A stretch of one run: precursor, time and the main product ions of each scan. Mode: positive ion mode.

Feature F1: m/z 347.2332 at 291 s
# Peak m/z, RelativeIntensity [%]
110.0661, 9
147.0529, 6
200.1043, 6
200.1649, 100
201.1663, 13
229.1566, 9
275.1562, 6
320.2158, 8
332.1852, 6
347.2324, 28

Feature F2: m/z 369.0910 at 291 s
# Peak m/z, RelativeIntensity [%]
174.0128, 25
228.0077, 31
229.1566, 51
230.0293, 62
256.0111, 19
273.1332, 19
278.1066, 21
341.1003, 26
342.1015, 15
369.0886, 100

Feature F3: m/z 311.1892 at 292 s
# Peak m/z, RelativeIntensity [%]
191.1053, 17
209.1203, 94
237.0800, 27
237.1151, 93
239.1085, 19
255.1205, 65
256.1243, 26
301.1320, 17
307.0712, 16
311.1887, 100

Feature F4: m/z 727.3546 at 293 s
# Peak m/z, RelativeIntensity [%]
183.1498, 64
211.1463, 42
261.0763, 53
307.0784, 56
326.2101, 100
374.1580, 87
375.1678, 55
402.1506, 52
612.2950, 49
727.3531, 70

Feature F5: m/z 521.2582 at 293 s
# Peak m/z, RelativeIntensity [%]
86.0962, 23
120.0808, 58
133.0615, 100
199.1795, 11
246.1408, 12
289.1071, 11
307.1056, 37
308.1098, 14
376.1882, 33
420.1990, 25

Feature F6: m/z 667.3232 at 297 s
# Peak m/z, RelativeIntensity [%]
264.0703, 2
264.1129, 40
265.1170, 8
292.1090, 100
293.1121, 22
667.3184, 3

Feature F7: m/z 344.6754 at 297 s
# Peak m/z, RelativeIntensity [%]
116.0710, 100
183.1483, 9
250.0644, 8
251.0739, 6
267.0885, 6
268.0752, 9
269.0828, 6
273.1528, 5
335.1526, 59
336.1526, 14

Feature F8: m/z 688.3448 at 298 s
# Peak m/z, RelativeIntensity [%]
183.1485, 31
211.1443, 32
268.0722, 29
326.2087, 100
335.1476, 45
336.1594, 17
363.1418, 40
460.2029, 19
573.2798, 27
688.3425, 23

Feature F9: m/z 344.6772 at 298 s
# Peak m/z, RelativeIntensity [%]
86.0991, 9
116.0698, 100
117.0747, 11
162.0781, 6
183.1547, 7
250.0572, 7
268.0723, 34
335.0970, 9
335.1491, 44
336.1512, 12

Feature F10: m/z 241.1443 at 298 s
# Peak m/z, RelativeIntensity [%]
88.0847, 14
137.1344, 19
181.1226, 100
182.1300, 26
195.1197, 12
203.1515, 16
212.1991, 18
225.1291, 28
227.1130, 10

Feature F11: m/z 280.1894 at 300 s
# Peak m/z, RelativeIntensity [%]
140.1405, 42
149.0305, 95
174.0563, 100
187.1410, 61
197.1295, 84
201.0506, 56
231.2913, 68
263.1651, 79
271.0782, 55
278.1916, 90

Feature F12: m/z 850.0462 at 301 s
# Peak m/z, RelativeIntensity [%]
229.1532, 14
249.0985, 13
311.0711, 16
546.3014, 15
675.9889, 17
676.9630, 17
807.9519, 42
808.0078, 100
809.0074, 32
850.0461, 47

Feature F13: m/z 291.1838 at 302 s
# Peak m/z, RelativeIntensity [%]
116.0654, 10
120.0808, 38
166.0862, 100
167.0980, 11
184.0998, 10
223.1337, 10
242.2378, 12
246.1886, 5
254.9986, 6
258.0095, 9

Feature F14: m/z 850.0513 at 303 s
# Peak m/z, RelativeIntensity [%]
183.1257, 8
231.1167, 9
249.9007, 14
375.1599, 8
521.1824, 8
675.9931, 11
715.1071, 7
808.0021, 100
808.9910, 8
850.0409, 37

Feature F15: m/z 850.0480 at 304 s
# Peak m/z, RelativeIntensity [%]
227.9306, 14
267.0073, 9
471.9499, 10
543.9542, 11
563.9206, 14
563.9745, 9
675.9865, 28
808.0062, 100
809.0026, 13
850.0478, 42

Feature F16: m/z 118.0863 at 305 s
# Peak m/z, RelativeIntensity [%]
117.9627, 11
118.0212, 6
118.0400, 15
118.0612, 20
118.0873, 100
118.1264, 11

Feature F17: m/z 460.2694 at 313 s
# Peak m/z, RelativeIntensity [%]
119.0667, 24
119.0889, 47
120.0777, 27
135.0824, 35
279.0715, 15
282.1393, 24
326.2109, 16
377.6807, 18
415.2133, 100
460.2741, 86

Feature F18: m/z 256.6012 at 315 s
# Peak m/z, RelativeIntensity [%]
144.1051, 35
171.0373, 11
197.1309, 100
198.1329, 12
212.0158, 15
233.9794, 12
246.8278, 5

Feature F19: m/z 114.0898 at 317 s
# Peak m/z, RelativeIntensity [%]
112.9696, 13
113.0647, 10
113.9632, 48
114.0924, 100

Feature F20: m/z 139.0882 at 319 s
# Peak m/z, RelativeIntensity [%]
121.0788, 16
139.0871, 100

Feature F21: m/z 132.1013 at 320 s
# Peak m/z, RelativeIntensity [%]
86.0975, 29
132.1011, 100

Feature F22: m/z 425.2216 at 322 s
# Peak m/z, RelativeIntensity [%]
185.0684, 34
224.0903, 21
234.0578, 21
262.1151, 25
266.1287, 38
267.1251, 19
280.0832, 22
280.1420, 100
294.1203, 41
308.1345, 36

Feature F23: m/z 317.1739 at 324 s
# Peak m/z, RelativeIntensity [%]
76.9709, 42
166.0835, 100
176.1594, 23
225.1647, 15
261.1106, 62
270.9195, 32
289.0968, 26
295.0851, 26
297.2378, 33
315.1377, 26

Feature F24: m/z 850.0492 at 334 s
# Peak m/z, RelativeIntensity [%]
120.0826, 11
299.9323, 10
317.9287, 10
451.9404, 10
655.9644, 15
675.9901, 12
807.7423, 11
808.0023, 100
808.9585, 10
809.0137, 15

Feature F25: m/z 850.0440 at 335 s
# Peak m/z, RelativeIntensity [%]
230.1133, 9
328.9751, 8
343.2054, 8
383.1235, 8
655.9738, 12
662.8048, 9
675.9854, 14
762.9368, 8
808.0011, 100
809.0075, 17

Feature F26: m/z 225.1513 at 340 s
# Peak m/z, RelativeIntensity [%]
111.0037, 100
112.0402, 87
144.1494, 74
190.9497, 50
222.9890, 48

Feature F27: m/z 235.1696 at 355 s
# Peak m/z, RelativeIntensity [%]
132.0872, 13
163.1478, 16
170.9572, 19
179.1050, 17
235.1723, 100

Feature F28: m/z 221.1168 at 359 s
# Peak m/z, RelativeIntensity [%]
161.0979, 83
165.0576, 79
175.1226, 79
179.1103, 70
189.0831, 31
203.1077, 100

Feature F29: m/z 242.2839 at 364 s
# Peak m/z, RelativeIntensity [%]
93.7533, 14
205.1887, 13
242.2879, 100

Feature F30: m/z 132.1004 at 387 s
# Peak m/z, RelativeIntensity [%]
86.0951, 28
132.1012, 100

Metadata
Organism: Staphylococcus epidermidis
Mass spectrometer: maXis
Sample: extract: methanol; material: bacterial culture supernatant extract; medium: Tryptic Soy Broth; setting: healthy human skin isolate
Project: Staphylococcus healthy skin isolates
